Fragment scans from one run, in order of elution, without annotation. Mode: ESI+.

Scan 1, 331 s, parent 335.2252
strong (>30%): 105.0299 120.9559 149.0623 150.0630 192.9991 199.0841 263.2728 277.1447 317.3139 333.1999

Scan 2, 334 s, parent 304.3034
strong (>30%): 304.3002
medium (5-30%): 91.0556 119.0813 127.1130 138.9845 174.0654 209.1842 212.2366 247.1342 261.1929

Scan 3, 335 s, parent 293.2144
strong (>30%): 293.2106
medium (5-30%): 143.0737 149.1341 151.1117 163.1063 223.1315 229.1885 275.1995 284.1858 291.1893

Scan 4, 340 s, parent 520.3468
strong (>30%): 520.3400
medium (5-30%): 104.1073 125.0029 163.0752 184.0752 221.1161 265.1016 365.1373 502.3366 517.3847

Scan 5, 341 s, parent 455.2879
strong (>30%): 266.1111 455.2832
medium (5-30%): 112.0898 139.1087 158.9286 255.1333 268.1202 293.1776 321.2143 339.2115

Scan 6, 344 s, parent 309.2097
strong (>30%): 193.1230
medium (5-30%): 123.0425 137.0064 141.0973 162.9439 194.1254 232.1234 233.1879 291.1943 309.2060

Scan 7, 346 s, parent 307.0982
strong (>30%): 291.1949 307.0939
medium (5-30%): 105.0308 109.1014 125.0953 163.0749 165.0910 247.2061 263.1967 292.2002

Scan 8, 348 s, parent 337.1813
strong (>30%): 115.0603 135.0448 193.1153 209.1356 221.1252 275.9811 279.2141 321.1113 335.2274 337.1807

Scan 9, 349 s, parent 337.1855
strong (>30%): 119.0849 153.0932 156.1885 165.9880 257.2303 309.2206 317.2040 319.0764 319.2220 335.2174

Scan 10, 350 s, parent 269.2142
strong (>30%): 223.2055
medium (5-30%): 95.0865 109.1040 141.1263 161.1341 179.1432 183.1367 224.2088 225.2116 267.1551

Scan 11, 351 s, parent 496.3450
strong (>30%): 104.1047 139.0430 184.0728 185.0750 240.8762 371.2333 410.1209 477.2661 478.3174 479.3293

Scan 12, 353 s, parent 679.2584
strong (>30%): 337.1045 338.1087 365.1366 366.1401
medium (5-30%): 200.9933 317.1792 333.1640 339.1039 340.1165 627.4379

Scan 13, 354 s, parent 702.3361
strong (>30%): 365.1364
medium (5-30%): 105.0339 163.0746 164.0787 343.1537

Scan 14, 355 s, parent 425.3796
strong (>30%): 322.3118
medium (5-30%): 99.0569 105.0323 135.1210 160.1264 249.1353 259.1471 323.3149 423.2701 425.3759

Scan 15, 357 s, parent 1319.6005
strong (>30%): 93.0696 296.0922 355.1519 388.1350 415.1819 755.4570 949.3196 1077.1942 1315.6176 1315.6652

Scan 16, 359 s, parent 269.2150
strong (>30%): 149.1335 205.1963 215.1806
medium (5-30%): 109.1002 111.0817 121.1006 122.1071 123.1174 135.1182 233.1896

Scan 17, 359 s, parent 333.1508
strong (>30%): 149.0598 333.1459
medium (5-30%): 129.0232 149.0927 150.0653 176.8966 253.2149 330.3358 331.1882 331.2217

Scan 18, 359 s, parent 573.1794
strong (>30%): 573.1727
medium (5-30%): 217.1314 227.1643 262.1128 337.0963 553.3372
weak (<5%): 167.1041 224.8330 307.0847 503.9679

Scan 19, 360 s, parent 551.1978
strong (>30%): 149.0601
medium (5-30%): 105.0340 163.0866 193.0871 194.0918 199.1486 210.0737 335.1982 341.1098 363.0889

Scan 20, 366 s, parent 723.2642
strong (>30%): 381.1093
medium (5-30%): 382.1125 383.1095
weak (<5%): 80.9305 379.1561 384.1318

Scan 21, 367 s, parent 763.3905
strong (>30%): 421.2324 422.2372
medium (5-30%): 146.9813 215.0243 221.0561 365.1364 417.0822 423.2440 437.0910
weak (<5%): 197.0151

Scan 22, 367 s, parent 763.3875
strong (>30%): 365.1375 421.2322 422.2381
medium (5-30%): 191.0927 221.0572 321.1455 366.1406 419.1881 423.2350 662.8904

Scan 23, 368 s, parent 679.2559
strong (>30%): 365.1363
medium (5-30%): 210.1401 337.1030 338.1093 339.2043 366.1397 367.1436 387.1953 402.1123 676.4668

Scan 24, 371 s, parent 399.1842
strong (>30%): 125.0992 188.1277 203.8814 216.0079 312.1361 339.1602 351.1828 397.2911

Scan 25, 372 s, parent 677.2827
strong (>30%): 365.1364
medium (5-30%): 103.0538 155.0921 156.1015 329.2561 337.1007 366.1422 367.1406 633.9484 647.4601

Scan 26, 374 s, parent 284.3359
strong (>30%): 284.3317
medium (5-30%): 117.0908 127.0279 127.0816 136.1211 150.0264 165.1234 229.1974 256.1759 269.2147

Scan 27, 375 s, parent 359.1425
strong (>30%): 105.0334 163.0755
medium (5-30%): 155.1417 164.0792 177.9824 180.0092 257.2430 301.1408 301.1939 302.1463

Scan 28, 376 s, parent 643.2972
strong (>30%): 365.1337 366.1385
medium (5-30%): 157.1241 199.1205 227.2045 271.1241 362.2900 367.1048 457.3302 627.4598

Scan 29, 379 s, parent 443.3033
strong (>30%): 443.2977
medium (5-30%): 361.2519
weak (<5%): 180.0252 183.0817 251.0940 299.0206 315.1500 357.2481 379.1742 441.2914

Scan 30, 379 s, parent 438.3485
strong (>30%): 227.2014
medium (5-30%): 93.0734 133.0882 147.1160 228.2019 264.2737 341.2681 401.3032 421.2238 421.3152

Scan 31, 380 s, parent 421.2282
strong (>30%): 341.2641 342.2706
medium (5-30%): 183.1031 213.0956 227.2019 262.1254 370.1692 408.4798 419.2776 421.2294

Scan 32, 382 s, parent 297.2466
strong (>30%): 169.1582 183.1384 184.1404 251.2384 279.2310
medium (5-30%): 121.1027 161.0957 252.2383 257.2500 261.2176

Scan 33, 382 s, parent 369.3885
strong (>30%): 107.0887 117.0929 324.3243
medium (5-30%): 133.0627 154.9362 285.0006 325.3284 351.2386 359.1332 359.2199

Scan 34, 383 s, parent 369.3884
strong (>30%): 95.0827 161.0938 187.0982 209.0778 228.1360 242.8396 268.1141 272.0545 324.3217 327.2154

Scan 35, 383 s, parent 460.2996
strong (>30%): 363.3109 364.3138
medium (5-30%): 112.0876 119.0883 125.0969 141.1231 233.0843 315.1759 380.3422 442.3318

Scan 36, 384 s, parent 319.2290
strong (>30%): 119.0913 151.0966 189.0535 218.0432 223.0833 264.9979 265.2499 283.2511 285.2421 300.2145

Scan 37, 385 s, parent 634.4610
strong (>30%): 617.4224
medium (5-30%): 93.0734 133.0868 147.1208 177.1098 273.1575 291.2289 329.1697 337.1130 618.4302

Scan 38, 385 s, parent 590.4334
strong (>30%): 573.3967 590.4274
medium (5-30%): 119.0827 123.0441 133.0839 281.2605 291.2356 335.2610 447.2570 574.4008

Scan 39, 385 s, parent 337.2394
strong (>30%): 169.1974 215.1321 217.0434 257.2461 280.9272 335.2299

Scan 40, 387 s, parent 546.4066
strong (>30%): 529.3730
medium (5-30%): 121.0630 189.1599 211.1355 243.2117 265.1650 335.2555 403.2300 530.3779 531.3741

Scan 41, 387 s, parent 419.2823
strong (>30%): 419.2769
medium (5-30%): 105.0346 174.0707 179.1461 195.0651 199.9940 251.1603 284.1891 335.1921 417.2037

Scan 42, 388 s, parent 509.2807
strong (>30%): 429.3185 507.3304
medium (5-30%): 141.1202 181.1206 191.1476 430.3223 431.3297 475.3010 485.8056 486.8215

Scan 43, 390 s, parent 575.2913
strong (>30%): 575.2837
medium (5-30%): 283.1561 455.3329 471.3293 495.3273
weak (<5%): 142.9380 193.0459 195.0598 298.1238 407.2724

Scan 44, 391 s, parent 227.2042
strong (>30%): 109.1010 121.1010 125.0953 135.1166 149.1325 191.1790 209.1901
medium (5-30%): 111.1178 139.1120 157.1217

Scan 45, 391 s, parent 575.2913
strong (>30%): 575.2827
medium (5-30%): 142.9375 455.3277 496.4265
weak (<5%): 193.0790 239.0879 271.1653 407.2738 471.3350 573.2598

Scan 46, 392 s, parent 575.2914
strong (>30%): 105.0339 106.0400 142.9389 176.0065 195.0622 257.2493 301.1662 455.3370 471.3248 495.3285

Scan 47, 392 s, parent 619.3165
strong (>30%): 619.3112
medium (5-30%): 157.0892 235.0920 265.1062 407.2673 422.2356 499.3610 540.3455 616.4846 617.4280

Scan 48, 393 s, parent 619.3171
strong (>30%): 619.3086
medium (5-30%): 239.0816 499.3575 500.3552
weak (<5%): 177.1134 265.1029 287.1549 540.4458 599.4020 616.4879

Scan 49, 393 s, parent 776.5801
strong (>30%): 776.5715
medium (5-30%): 113.1362 133.0875 159.1191 177.1114 245.1191 300.9420 311.1674 759.5384 773.4529

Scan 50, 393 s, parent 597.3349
strong (>30%): 517.3709
medium (5-30%): 155.0872 163.0773 269.9665 298.1755 362.2445 512.4153 518.3766 519.3903 595.3834

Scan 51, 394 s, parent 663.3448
strong (>30%): 663.3353
medium (5-30%): 365.1360 543.3888 544.3974 660.5153 661.4470
weak (<5%): 239.0860 265.1093 284.8565 564.4105

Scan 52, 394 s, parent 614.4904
strong (>30%): 614.4858
medium (5-30%): 141.1185 232.2082 266.1841 267.1744 471.3606 515.2014 597.4614 598.4600 599.4688

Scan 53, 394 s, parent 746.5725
strong (>30%): 133.0849 221.1340 231.9750 280.1449 647.4152 649.4504 729.5406 730.5437
medium (5-30%): 458.8580 543.4114

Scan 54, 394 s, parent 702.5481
strong (>30%): 177.1082 191.1044 212.1363 287.1394 373.2398 587.4164 605.4344 606.4270 685.5025 686.5245

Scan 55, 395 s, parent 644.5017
strong (>30%): 627.4625 644.4949
medium (5-30%): 133.0865 177.1102 221.1380 309.1885 459.2794 561.3975 562.3946 628.4724

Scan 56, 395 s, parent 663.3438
strong (>30%): 663.3355
medium (5-30%): 133.0866 240.0826 257.2449 316.2841 543.3879 559.3866 561.4057 563.4001 659.5056

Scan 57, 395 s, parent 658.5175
strong (>30%): 658.5102
medium (5-30%): 221.1369 252.1601 309.1954 465.3841 543.3840 561.3966 562.3943 641.4832 656.4938

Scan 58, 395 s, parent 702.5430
strong (>30%): 605.4247 606.4295
medium (5-30%): 133.0857 139.0689 375.2474 398.4409 434.7796 587.4111 607.4282 700.5187

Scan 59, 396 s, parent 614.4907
strong (>30%): 614.4849
medium (5-30%): 173.1543 274.1772 309.1982 315.2869 398.2346 405.3320 415.2534 597.4605 598.4636

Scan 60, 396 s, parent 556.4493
strong (>30%): 539.4151 540.4163 556.4419
medium (5-30%): 133.0860 177.1162 178.1178 213.2207 371.2240 458.7903 549.8821

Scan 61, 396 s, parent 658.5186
strong (>30%): 658.5139
medium (5-30%): 253.1778 295.2545 400.1653 459.2853 561.3914 563.3861 641.4863 642.4872 654.8323

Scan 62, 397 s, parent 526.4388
strong (>30%): 177.1115 327.2013 509.4045 510.4121
medium (5-30%): 133.0873 199.1234 221.1359 271.2627 309.1892 511.4089

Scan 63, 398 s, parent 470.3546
strong (>30%): 451.3612 452.3683 461.8388 468.3891
medium (5-30%): 370.7436 371.2254 462.3438 462.8427 463.3449 464.8183

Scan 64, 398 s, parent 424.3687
strong (>30%): 133.0872 407.3358
medium (5-30%): 111.1172 134.0898 157.0991 165.1386 213.2204 239.1490 301.2721 408.3417

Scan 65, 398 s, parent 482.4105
strong (>30%): 283.1741 465.3773
medium (5-30%): 119.0848 123.1147 133.0858 177.1156 221.1337 243.1526 466.3833 482.4065

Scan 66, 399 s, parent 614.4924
strong (>30%): 597.4574 614.4845
medium (5-30%): 117.0928 173.1519 177.1213 231.1934 265.1651 284.1788 415.2524 598.4572

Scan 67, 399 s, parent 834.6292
strong (>30%): 737.4968 818.5791
medium (5-30%): 133.0880 166.0904 399.2307 493.9842 667.5093 738.5064 817.5760 832.5182

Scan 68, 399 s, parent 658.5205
strong (>30%): 441.2744 641.4783 642.4827
medium (5-30%): 107.0866 133.0885 169.9793 221.1403 443.2563 453.3124 582.8369

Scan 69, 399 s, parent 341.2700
strong (>30%): 341.2655
medium (5-30%): 163.0745 164.0750
weak (<5%): 105.0340 210.0304 230.1344 240.2411 248.0881 299.1567 339.2542

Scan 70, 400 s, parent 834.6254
strong (>30%): 109.1020 133.0857 168.1001 177.1165 359.3329 737.5071 738.5107 817.5855 818.5956 832.4948

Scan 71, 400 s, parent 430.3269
strong (>30%): 428.2685 430.3210
medium (5-30%): 105.0728 188.1058 207.0474 217.0669 363.3009 368.2249 370.8811 398.9528

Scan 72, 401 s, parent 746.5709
strong (>30%): 746.5631
medium (5-30%): 729.5330 730.5401
weak (<5%): 141.1657 177.1154 204.0489 311.1953 471.3559 643.8734 706.0825

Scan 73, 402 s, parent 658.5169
strong (>30%): 658.5076
medium (5-30%): 133.0860 177.1110 221.1375 459.2809 641.4826 642.4863
weak (<5%): 283.2648 311.1884 643.4841

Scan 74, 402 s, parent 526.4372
strong (>30%): 327.2062 509.4032 526.4330
medium (5-30%): 102.0633 177.1153 183.2109 240.1223 271.2622 510.4022 511.4207

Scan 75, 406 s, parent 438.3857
strong (>30%): 239.1489 421.3535 422.3556
medium (5-30%): 113.1341 133.0852 177.1139 240.1556 349.7276 355.2873 356.2825

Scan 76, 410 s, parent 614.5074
strong (>30%): 177.1123 415.2513 597.4576 598.4615
medium (5-30%): 133.0846 183.2108 265.1641 271.2672 365.1290 372.2146

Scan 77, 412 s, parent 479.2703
strong (>30%): 283.1744 399.3077 465.3785
medium (5-30%): 133.0847 177.1107 195.1248 221.1515 223.2093 241.2173 400.3128

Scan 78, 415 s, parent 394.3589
strong (>30%): 133.0864 177.1115 195.1235 377.3267
medium (5-30%): 134.0858 141.0924 196.1256 225.0506 294.1450 378.3286

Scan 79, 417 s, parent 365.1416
strong (>30%): 113.9624 125.9902 142.9975 145.0135 217.0463 251.0489 285.1357 303.1472 321.1583 363.3009

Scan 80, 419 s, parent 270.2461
strong (>30%): 229.2160
medium (5-30%): 109.0996 123.1191 125.0975 211.2058 230.2199 247.2252 248.2286 261.2451
weak (<5%): 104.0817

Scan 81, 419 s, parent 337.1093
strong (>30%): 337.1052
medium (5-30%): 105.0657 176.1569 276.2021
weak (<5%): 335.2399

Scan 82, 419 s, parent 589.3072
strong (>30%): 589.2996
medium (5-30%): 282.1271 303.1823 337.1046 338.1128 469.3516 528.3306 546.3561 551.3530 569.3835

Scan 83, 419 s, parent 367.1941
strong (>30%): 365.1342
medium (5-30%): 116.9725 243.0987 285.1310 303.1494 305.1436 321.1570 334.0681 339.1651 365.2650

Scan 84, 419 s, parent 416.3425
strong (>30%): 188.1280 206.1356
medium (5-30%): 189.1290 286.2778 416.3365
weak (<5%): 102.0532 183.0493 303.2052 401.2672

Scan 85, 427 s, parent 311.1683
strong (>30%): 311.1655
medium (5-30%): 111.1111 115.0581 135.0436 146.0719 161.0948 162.1023 177.0633 203.1114 255.1005

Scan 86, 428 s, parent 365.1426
strong (>30%): 122.0428 141.1086 221.1458 243.0940 250.0839 277.9065 308.1309 363.1969 363.2647

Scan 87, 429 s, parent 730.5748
strong (>30%): 115.1136 173.1500 231.1925 239.1609 251.1369 285.1888 297.1775 392.2860 713.5408 714.5748

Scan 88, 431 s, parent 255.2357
strong (>30%): 149.1335 219.2113
medium (5-30%): 125.0957 135.1165 137.1337 139.1119 163.1475 167.1431 181.1591 237.2204

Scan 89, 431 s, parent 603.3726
strong (>30%): 313.1773
medium (5-30%): 137.9761 147.1112 297.1081 308.1474 314.1829 337.1146 562.3743 601.3107 601.4580

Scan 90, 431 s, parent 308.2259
strong (>30%): 133.0637 135.0455 161.0594 179.0708
medium (5-30%): 101.9850 118.0370 118.0782 161.0959 162.0610 180.0744

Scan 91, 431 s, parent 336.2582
strong (>30%): 143.1117 151.0656 220.2243 293.1743 295.0768 311.1875 329.1915 334.1464

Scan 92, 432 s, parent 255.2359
strong (>30%): 109.1016 121.1014 135.1171 139.1121 149.1328 163.1482 181.1602 219.2109 237.2207
medium (5-30%): 167.1429

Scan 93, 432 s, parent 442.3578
strong (>30%): 188.1277 442.3526
medium (5-30%): 96.0793 135.1187 170.1195 189.1309 206.1379 207.1402 237.2156 424.3387

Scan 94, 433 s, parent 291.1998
strong (>30%): 161.0603 179.0706
medium (5-30%): 118.0415 133.0651 162.0625 180.0737

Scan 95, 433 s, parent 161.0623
strong (>30%): 133.0652 161.0603
medium (5-30%): 89.0423 92.0270 103.0527 105.0312 118.0443 126.9675 134.0683 141.9702

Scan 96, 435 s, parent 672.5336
strong (>30%): 655.5008 672.5272
medium (5-30%): 133.0902 177.1147 221.1380 285.2796 365.1300 379.2868 459.2742 656.5068

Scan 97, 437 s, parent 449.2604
strong (>30%): 369.2971 370.3038
medium (5-30%): 103.0357 139.0712 184.1215 309.1924 428.1018 433.2167 447.2995 449.2550

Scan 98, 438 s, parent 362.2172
strong (>30%): 163.0744 203.0734 232.0764 250.0861 251.0879
medium (5-30%): 105.0326 164.0788 177.0701 179.0609 204.0803

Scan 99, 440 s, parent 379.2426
strong (>30%): 250.0852
medium (5-30%): 176.0673 203.0733 205.0640 232.0741 233.0779 251.0858 268.0948 293.0960 335.1521

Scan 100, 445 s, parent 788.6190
strong (>30%): 788.6096
medium (5-30%): 173.1535 231.1989 247.1873 251.1859 289.2361 409.1717 474.7117 771.5756 772.5883

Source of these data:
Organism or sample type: Homo sapiens
Mass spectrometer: maXis
Run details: material: skin swab
Study: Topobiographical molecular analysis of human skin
